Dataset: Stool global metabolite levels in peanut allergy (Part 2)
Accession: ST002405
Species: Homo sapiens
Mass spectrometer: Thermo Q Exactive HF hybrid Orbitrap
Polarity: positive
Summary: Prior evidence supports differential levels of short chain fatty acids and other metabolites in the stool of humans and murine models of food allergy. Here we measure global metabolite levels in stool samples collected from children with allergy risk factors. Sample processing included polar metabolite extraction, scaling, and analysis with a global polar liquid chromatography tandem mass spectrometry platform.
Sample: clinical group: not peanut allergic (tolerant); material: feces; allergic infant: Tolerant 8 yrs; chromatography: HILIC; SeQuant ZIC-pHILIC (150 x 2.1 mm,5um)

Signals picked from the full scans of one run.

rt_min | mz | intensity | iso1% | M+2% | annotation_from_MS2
10.70 | 173.579 | 2.0e6 | 11 | - |
10.70 | 187.108 | 1.3e6 | 4 | - |
10.70 | 174.088 | 8.6e5 | - | - |
10.70 | 135.102 | 7.5e5 | - | - |
10.79 | 162.076 | 7.0e6 | 3 | - |
10.79 | 274.188 | 5.0e6 | 4 | - |
10.79 | 222.098 | 4.0e6 | 2 | - |
10.79 | 180.087 | 1.3e6 | 4 | - |
10.79 | 235.181 | 1.3e6 | - | - | C14H23N2O+
10.79 | 190.071 | 1.1e6 | - | - | C7H12NO5+
10.79 | 250.129 | 8.2e5 | 7 | - |
10.82 | 273.108 | 1.2e7 | 4 | - |
10.85 | 160.133 | 8.0e6 | - | - |
10.85 | 146.081 | 6.4e6 | 2 | - | C6H12NO3+
10.85 | 146.118 | 1.5e6 | - | - |
10.85 | 83.061 | 7.9e5 | - | - |
10.86 | 246.181 | 9.6e6 | 4 | - |
10.90 | 198.098 | 2.2e6 | 4 | - |
10.90 | 202.071 | 2.1e6 | 4 | - |
10.92 | 120.066 | 4.9e7 | - | - |
10.92 | 125.076 | 7.6e6 | - | - |
10.92 | 204.087 | 6.6e6 | 3 | - |
10.92 | 102.055 | 3.7e6 | 1 | - |
10.94 | 74.061 | 1.1e6 | - | - |
10.96 | 276.119 | 4.7e7 | 7 | - |
10.96 | 164.092 | 7.4e5 | - | - |
10.99 | 156.077 | 6.3e7 | 6 | - |
10.99 | 226.071 | 3.5e6 | 4 | - |
10.99 | 110.072 | 3.4e6 | - | - |
11.01 | 132.066 | 7.1e6 | 2 | - |
11.03 | 165.088 | 2.1e7 | - | - |
11.07 | 258.110 | 1.1e7 | 2 | - |
11.07 | 191.078 | 1.3e6 | 4 | - | C5H11N4O4+
11.12 | 132.077 | 1.6e7 | 2 | - |
11.12 | 307.149 | 1.2e6 | 10 | - |
11.19 | 90.056 | 9.7e7 | 4 | - |
11.19 | 264.054 | 8.0e5 | 8 | - |
11.21 | 94.063 | 3.9e6 | - | - |
11.24 | 129.066 | 1.4e6 | - | - | C5H9N2O2+
11.28 | 229.130 | 2.4e7 | 4 | - | C9H17N4O3+
